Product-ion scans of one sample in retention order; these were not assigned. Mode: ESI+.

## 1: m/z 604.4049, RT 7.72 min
"mass","Rel. Int."
"99.8750","56"
"104.1119","57"
"123.0455","57"
"190.0913","60"
"233.1348","57"
"259.2455","59"
"273.1821","64"
"293.2186","54"
"299.1606","72"
"300.2124","60"
"300.3365","69"
"301.1756","165"
"302.2048","214"
"302.8944","59"
"303.2149","85"
"305.1710","58"
"305.2066","58"
"307.1491","57"
"325.1761","1000"
"326.1796","249"
"331.2251","64"
"340.1812","65"
"370.1979","87"
"375.2469","68"
"447.1347","58"
"544.3322","70"
"569.3828","76"
"602.3554","71"

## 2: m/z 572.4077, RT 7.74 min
"mass","Rel. Int."
"117.0931","206"
"121.0688","237"
"153.0875","197"
"157.1031","202"
"157.1228","211"
"186.1197","324"
"188.0771","197"
"203.1026","197"
"215.1175","232"
"215.1555","237"
"244.1693","250"
"260.9565","211"
"264.1848","228"
"272.2292","219"
"290.9194","206"
"302.2057","211"
"303.1094","202"
"313.1964","491"
"325.1765","1000"
"334.1914","219"
"341.1826","215"
"380.2838","219"
"389.2608","237"
"390.2731","206"
"404.0761","232"
"447.2809","324"
"487.3340","246"
"564.3555","259"

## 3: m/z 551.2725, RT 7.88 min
"mass","Rel. Int."
"116.0650","102"
"123.1165","106"
"154.0939","102"
"180.1486","102"
"195.1186","152"
"197.1310","113"
"199.1510","109"
"205.1215","106"
"217.0603","104"
"222.1539","136"
"271.1247","113"
"275.1003","143"
"279.1470","118"
"293.1815","106"
"300.2092","115"
"319.2126","104"
"322.2030","104"
"323.1755","111"
"343.1689","122"
"375.3167","104"
"380.2412","131"
"478.2423","104"
"491.2788","111"
"523.2711","104"
"526.2682","102"
"548.3738","122"
"549.2562","670"
"551.2673","1000"

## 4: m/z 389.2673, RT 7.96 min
"mass","Rel. Int."
"64.0763","164"
"93.0730","189"
"105.0705","189"
"135.0825","168"
"149.0246","307"
"177.1344","160"
"182.9777","189"
"199.0521","185"
"203.0484","189"
"205.0499","164"
"207.1300","168"
"249.1579","164"
"273.7217","219"
"279.1266","160"
"295.1916","223"
"296.3321","172"
"303.1679","260"
"303.2167","189"
"316.1116","181"
"329.1664","177"
"331.2032","206"
"333.2928","198"
"338.3700","223"
"341.0773","202"
"343.1937","1000"
"344.1998","445"
"360.2437","206"
"361.2047","361"

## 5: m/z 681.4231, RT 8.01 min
"mass","Rel. Int."
"137.0578","222"
"155.1307","213"
"175.1349","252"
"184.0779","257"
"228.1294","196"
"231.0940","209"
"277.0413","222"
"279.0558","222"
"286.2979","209"
"298.9137","191"
"309.1406","200"
"325.1699","200"
"349.1676","191"
"349.1992","348"
"350.2060","191"
"353.1247","196"
"361.2420","209"
"367.2055","213"
"373.2409","222"
"391.2131","200"
"396.2921","191"
"527.3125","213"
"598.4003","283"
"603.3524","287"
"679.0015","196"
"679.4210","1000"
"679.4641","322"
"681.4135","913"

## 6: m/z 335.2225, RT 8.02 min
"mass","Rel. Int."
"63.9872","324"
"115.0104","404"
"117.0729","438"
"119.0104","324"
"128.9861","316"
"139.0040","333"
"143.0551","456"
"147.0461","360"
"149.0974","360"
"150.0906","395"
"154.9673","360"
"156.9707","377"
"163.0404","509"
"167.0033","386"
"172.0565","333"
"211.0646","456"
"224.1299","1000"
"225.1065","324"
"227.0997","324"
"233.0621","342"
"237.1024","386"
"247.1892","351"
"249.1426","412"
"277.1443","333"
"312.1683","509"
"319.1931","342"
"329.1929","333"
"333.2353","386"

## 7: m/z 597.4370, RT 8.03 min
"mass","Rel. Int."
"121.1009","600"
"184.0565","392"
"192.0421","433"
"198.1832","408"
"201.1220","483"
"211.1514","400"
"221.1516","383"
"243.1349","392"
"261.1399","475"
"285.1333","508"
"285.1569","375"
"297.2200","375"
"319.2197","450"
"327.2097","442"
"343.1924","1000"
"344.1725","375"
"347.2366","383"
"361.2066","717"
"373.7298","517"
"422.3325","458"
"441.2039","400"
"483.2128","433"
"489.3222","375"
"521.3320","525"
"534.3488","408"
"579.2472","392"
"595.2356","833"
"595.3760","642"

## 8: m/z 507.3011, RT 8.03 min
"mass","Rel. Int."
"104.1063","368"
"107.0857","368"
"133.0617","616"
"138.0318","346"
"171.0294","383"
"179.0678","556"
"191.1259","376"
"197.0807","586"
"205.1314","406"
"207.1017","586"
"236.1290","368"
"247.1798","428"
"249.1080","526"
"253.1578","414"
"269.1367","361"
"281.1747","361"
"331.2690","428"
"335.1878","564"
"397.3272","368"
"403.3045","421"
"414.9225","353"
"417.3586","474"
"425.3128","353"
"444.3046","481"
"452.4411","368"
"504.3268","1000"
"505.3330","970"
"505.3812","526"

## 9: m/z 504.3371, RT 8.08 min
"mass","Rel. Int."
"105.0727","398"
"137.0957","383"
"147.1136","414"
"161.0555","422"
"178.8659","375"
"179.0443","414"
"193.1164","414"
"197.0813","1000"
"198.0822","414"
"208.1335","641"
"216.0936","391"
"236.1286","539"
"253.1482","359"
"325.2324","406"
"328.1535","359"
"332.1801","578"
"332.2222","422"
"335.1453","516"
"339.8621","453"
"349.2124","367"
"351.1715","422"
"375.8257","367"
"383.1848","375"
"392.2150","422"
"392.3282","375"
"442.3081","445"
"444.3114","438"
"445.3542","414"

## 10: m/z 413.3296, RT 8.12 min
"mass","Rel. Int."
"102.0527","396"
"112.9992","1000"
"120.9482","462"
"121.0620","377"
"121.0971","434"
"124.0032","415"
"135.0478","387"
"135.1172","462"
"137.1304","472"
"138.0994","377"
"142.9334","387"
"153.0551","698"
"160.0777","528"
"161.0436","425"
"171.0603","462"
"175.0425","557"
"177.0946","387"
"197.0384","387"
"203.0483","415"
"276.0877","481"
"290.8034","528"
"301.1301","453"
"303.2302","528"
"326.2197","396"
"337.1846","481"
"338.2087","396"
"360.2473","425"
"373.2597","415"

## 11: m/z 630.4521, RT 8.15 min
"mass","Rel. Int."
"121.0991","435"
"157.1006","621"
"175.1056","435"
"186.1252","1000"
"193.1408","463"
"207.1355","426"
"215.1424","537"
"223.1125","398"
"244.1718","398"
"265.1036","472"
"273.1717","463"
"313.1915","417"
"323.1566","519"
"325.2052","824"
"329.1982","407"
"335.2201","629"
"335.2975","426"
"350.2052","621"
"391.2792","417"
"403.2789","407"
"448.2877","435"
"474.7695","435"
"504.3506","500"
"545.6553","500"
"561.3979","667"
"598.6815","444"
"624.9641","537"
"628.4097","1000"

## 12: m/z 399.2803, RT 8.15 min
"mass","Rel. Int."
"109.1009","352"
"122.1021","324"
"123.0055","297"
"123.1151","338"
"125.0636","283"
"136.1067","297"
"137.1260","283"
"138.1297","317"
"151.1478","303"
"152.1208","317"
"153.0528","1000"
"153.0787","386"
"157.0226","331"
"174.9423","297"
"181.0870","386"
"182.9290","262"
"183.0501","359"
"185.0753","297"
"185.0943","262"
"192.1104","303"
"203.0056","269"
"267.2175","262"
"288.8616","331"
"289.1594","310"
"299.2297","331"
"333.2996","262"
"352.3763","269"
"353.2436","297"

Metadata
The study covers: Acropora, Porites
Instrument: maXis
Sample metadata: extract: 70% methanol; material: coral or algae tissue disc; transect sample: C; method: maXis qTOF positive mode; setting: Malden island
Dataset: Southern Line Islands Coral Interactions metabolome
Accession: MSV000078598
